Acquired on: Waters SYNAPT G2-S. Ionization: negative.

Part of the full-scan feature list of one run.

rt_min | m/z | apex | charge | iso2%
10.53 | 132.9909 | 2.9e4 | - | -
10.53 | 272.8176 | 2.9e4 | - | -
10.53 | 486.9777 | 2.2e4 | - | -
10.53 | 860.5704 | 2.1e4 | 1 | -
10.53 | 299.0205 | 1.9e4 | - | -
10.53 | 213.8649 | 1.9e4 | - | -
10.53 | 362.9771 | 1.6e4 | - | -
10.53 | 472.9792 | 1.6e4 | - | -
10.53 | 277.0922 | 1.5e4 | - | -
10.57 | 289.9816 | 4.6e4 | - | -
10.57 | 180.9793 | 3.3e4 | - | -
10.57 | 308.9852 | 3.1e4 | - | -
10.57 | 440.9854 | 2.8e4 | - | -
10.57 | 261.9946 | 2.1e4 | - | -
10.57 | 289.0773 | 1.8e4 | - | -
10.57 | 213.9990 | 1.7e4 | - | -
10.60 | 429.1920 | 5.4e5 | 1 | -
10.60 | 383.1872 | 1.2e5 | 1 | -
10.60 | 342.1408 | 4.8e4 | - | -
10.60 | 494.0348 | 1.7e4 | - | -
10.60 | 502.9761 | 1.7e4 | - | -
10.60 | 402.9798 | 1.6e4 | - | -
10.60 | 286.8483 | 1.5e4 | - | -
10.60 | 328.9824 | 1.4e4 | - | -
10.60 | 261.0446 | 1.4e4 | - | -
10.60 | 250.0301 | 1.3e4 | - | -
10.60 | 395.2503 | 1.2e4 | - | -
10.60 | 378.0705 | 1.2e4 | - | -
10.60 | 263.8768 | 1.2e4 | - | -
10.60 | 495.0349 | 1.1e4 | - | -
10.63 | 223.0272 | 5.1e4 | - | -
10.63 | 339.9813 | 3.4e4 | - | -
10.63 | 457.3112 | 2.6e4 | - | -
10.63 | 272.0204 | 2.5e4 | - | -
10.63 | 169.9872 | 1.8e4 | - | -
10.63 | 165.9784 | 1.7e4 | - | -
10.63 | 427.0301 | 1.7e4 | - | -
10.63 | 172.9541 | 1.7e4 | - | -
10.63 | 229.0550 | 1.4e4 | - | -
10.67 | 246.9801 | 1.5e5 | - | -
